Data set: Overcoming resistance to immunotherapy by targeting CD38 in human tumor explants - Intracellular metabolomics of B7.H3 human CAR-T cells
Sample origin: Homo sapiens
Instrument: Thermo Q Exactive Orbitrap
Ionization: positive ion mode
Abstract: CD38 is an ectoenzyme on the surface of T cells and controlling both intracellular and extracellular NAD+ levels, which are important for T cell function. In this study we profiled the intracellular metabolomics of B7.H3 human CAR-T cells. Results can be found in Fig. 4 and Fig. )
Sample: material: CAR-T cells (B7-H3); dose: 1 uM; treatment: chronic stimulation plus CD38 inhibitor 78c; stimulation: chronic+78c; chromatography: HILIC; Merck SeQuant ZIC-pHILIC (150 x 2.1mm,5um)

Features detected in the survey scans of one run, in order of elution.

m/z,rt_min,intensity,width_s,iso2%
392.288,4.06,2.7e5,158,-
253.081,4.06,2.5e5,22,-
88.039,4.08,4.9e5,24,-
139.051,4.08,4.8e5,12,-
344.117,4.08,3.6e5,19,-
418.163,4.08,2.3e5,27,-
180.098,4.10,1.8e6,31,-
444.142,4.10,1.4e6,28,-
180.150,4.10,1.2e6,14,-
301.041,4.10,8.3e5,31,-
212.056,4.10,5.2e5,17,-
471.127,4.10,4.4e5,9,-
295.033,4.10,4.1e5,15,-
368.155,4.10,3.5e5,23,-
255.145,4.10,3.3e5,31,-
250.051,4.10,2.3e5,5,-
254.064,4.11,7.4e5,15,-
319.114,4.11,5.6e5,15,-
183.094,4.11,5.5e5,30,-
327.119,4.11,4.5e5,23,-
419.147,4.11,3.1e5,15,-
72.044,4.13,8.7e5,17,-
84.045,4.13,5.1e5,41,-
258.074,4.13,3.6e5,32,-
285.063,4.13,3.5e5,34,-
470.130,4.13,3.0e5,17,-
253.111,4.15,5.3e5,20,-
391.175,4.15,5.1e5,30,-
443.146,4.15,4.3e5,21,-
163.080,4.17,6.6e5,35,-
103.087,4.19,1.4e6,6,-
111.092,4.19,8.4e5,5,-
233.085,4.19,6.9e5,14,-
241.082,4.19,6.3e5,45,-
139.098,4.19,5.4e5,7,-
142.098,4.19,4.0e5,6,-
209.103,4.19,3.4e5,5,-
341.098,4.19,3.4e5,26,-
183.088,4.19,3.3e5,26,-
191.082,4.19,3.2e5,24,-
112.039,4.21,1.6e6,16,-
137.082,4.21,1.4e6,6,-
206.103,4.21,1.2e6,5,-
180.022,4.21,1.2e6,19,-
179.093,4.21,8.4e5,5,-
205.087,4.21,8.3e5,24,-
126.103,4.21,7.5e5,6,-
181.108,4.21,7.1e5,5,-
115.087,4.21,6.7e5,6,-
192.087,4.21,6.0e5,5,-
177.114,4.21,6.0e5,6,-
150.103,4.21,5.8e5,6,-
123.067,4.21,5.3e5,5,-
180.105,4.21,5.2e5,23,-
131.082,4.21,4.6e5,15,-
232.119,4.21,4.2e5,12,-
249.023,4.21,3.3e5,12,-
306.042,4.21,2.9e5,36,-
229.056,4.21,2.8e5,30,-
177.077,4.21,2.7e5,32,-
152.118,4.21,2.5e5,31,-
316.151,4.21,2.3e5,21,-
176.082,4.21,2.3e5,8,-
181.084,4.23,2.0e6,35,-
202.069,4.23,1.3e6,23,-
445.126,4.23,1.0e6,14,-
140.107,4.23,8.5e5,16,-
307.026,4.23,7.6e5,15,-
366.156,4.23,6.5e5,21,-
271.113,4.23,5.9e5,16,-
550.088,4.23,4.1e5,14,-
257.091,4.23,3.8e5,9,-
467.108,4.23,2.9e5,7,-
227.122,4.23,2.9e5,37,-
115.123,4.23,2.6e5,19,-
547.204,4.23,2.5e5,13,-
103.039,4.23,2.4e5,44,-
286.057,4.23,2.3e5,37,-
283.064,4.25,1.5e6,31,-
490.121,4.25,1.4e6,9,-
471.113,4.25,1.2e6,13,-
548.201,4.25,8.8e5,10,-
301.075,4.25,7.8e5,13,-
385.150,4.25,6.8e5,12,-
147.088,4.25,6.2e5,14,-
275.087,4.25,5.3e5,19,-
391.102,4.25,4.5e5,12,-
556.186,4.25,4.4e5,8,-
161.056,4.25,3.4e5,17,-
659.163,4.25,3.2e5,7,-
306.030,4.25,2.5e5,13,-
145.072,4.25,2.3e5,13,-
367.140,4.27,2.1e6,13,-
217.105,4.27,6.4e5,19,-
489.124,4.27,5.9e5,10,-
362.038,4.27,5.6e5,29,-
380.048,4.27,4.7e5,9,-
660.159,4.27,4.6e5,9,-
169.070,4.27,4.2e5,12,-
390.118,4.27,3.8e5,13,-
164.056,4.27,3.7e5,15,-
351.109,4.27,3.1e5,12,-
652.173,4.27,2.9e5,13,-
180.152,4.29,1.2e6,16,-
224.094,4.29,5.2e5,14,-
285.044,4.29,3.6e5,14,-
267.034,4.29,3.3e5,17,-
376.114,4.29,2.4e5,23,-
369.120,4.29,2.3e5,10,-
97.076,4.31,1.8e6,5,-
151.098,4.31,1.5e6,5,-
155.093,4.31,9.9e5,6,-
102.066,4.31,9.3e5,9,-
206.103,4.31,9.3e5,5,-
180.114,4.31,8.1e5,7,-
144.113,4.31,7.9e5,5,-
167.093,4.31,7.4e5,7,-
194.104,4.31,7.3e5,15,-
169.108,4.31,7.2e5,12,-
145.097,4.31,7.1e5,8,-
141.077,4.31,6.2e5,6,-
217.120,4.31,6.2e5,7,-
130.098,4.31,6.0e5,8,-
178.098,4.31,5.8e5,7,-
197.104,4.31,4.8e5,19,-
495.076,4.31,3.0e5,12,-
113.082,4.31,2.6e5,12,-
225.135,4.31,2.6e5,17,-
113.090,4.31,2.4e5,12,-
203.053,4.33,1.4e6,14,-
331.131,4.33,5.2e5,15,-
180.024,4.35,9.8e5,16,-
327.130,4.35,9.5e5,41,-
143.076,4.35,5.4e5,9,-
168.066,4.37,1.4e6,12,-
336.110,4.37,6.2e5,34,-
146.045,4.37,4.7e5,15,-
335.126,4.38,2.8e5,19,-
107.061,4.40,1.2e6,20,-
180.021,4.40,8.2e5,8,-
72.044,4.40,7.5e5,13,-
180.059,4.40,5.9e5,13,-
180.117,4.40,3.5e5,6,-
79.029,4.40,2.3e5,7,-
127.039,4.42,4.4e5,23,-
137.059,4.42,4.1e5,13,-
187.072,4.44,1.1e6,15,-
200.103,4.44,8.4e5,17,-
296.100,4.44,3.1e5,29,-
180.067,4.44,3.0e5,10,-
187.089,4.44,2.4e5,17,-
460.239,4.44,2.3e5,15,-
277.130,4.44,2.3e5,20,-
237.087,4.46,2.8e5,17,-
321.119,4.46,2.3e5,15,-
242.284,4.48,2.3e6,8,-
97.076,4.48,1.9e6,5,-
137.082,4.48,1.4e6,5,-
193.109,4.48,1.0e6,5,-
115.087,4.48,8.5e5,13,-
168.113,4.48,8.2e5,6,-
202.071,4.48,7.2e5,7,-
169.108,4.48,5.8e5,7,-
117.066,4.48,5.5e5,8,-
89.071,4.48,5.5e5,8,-
209.103,4.48,2.7e5,8,-
321.082,4.48,2.5e5,21,-
184.072,4.48,2.4e5,16,-
216.124,4.48,2.3e5,7,-
230.066,4.50,1.3e6,12,-
139.050,4.50,6.8e5,9,-
198.124,4.50,2.5e5,20,-
85.076,4.52,2.2e6,5,-
148.087,4.52,1.0e6,12,-
340.114,4.52,8.2e5,175,-
199.072,4.52,7.9e5,24,-
254.114,4.52,6.3e5,42,-
282.109,4.52,6.0e5,12,-
281.113,4.52,4.2e5,10,-
192.077,4.52,3.4e5,19,-
164.118,4.54,1.9e6,10,-
261.108,4.54,1.5e6,24,-
182.129,4.54,1.2e6,10,-
165.066,4.54,6.1e5,36,-
247.115,4.54,3.3e5,12,-
141.066,4.58,2.1e6,12,-
111.092,4.58,1.3e6,5,-
126.103,4.58,1.1e6,5,-
468.135,4.58,7.5e5,15,-
153.114,4.58,6.0e5,8,-
85.028,4.58,2.8e5,36,-
226.069,4.58,2.6e5,9,-
219.136,4.58,2.3e5,6,-
173.092,4.60,2.3e6,17,-
113.023,4.60,3.3e5,26,-
220.143,4.60,2.9e5,21,-
258.170,4.60,2.5e5,6,-
103.087,4.62,1.5e6,10,-
118.082,4.62,9.7e5,15,-
402.115,4.62,9.1e5,12,-
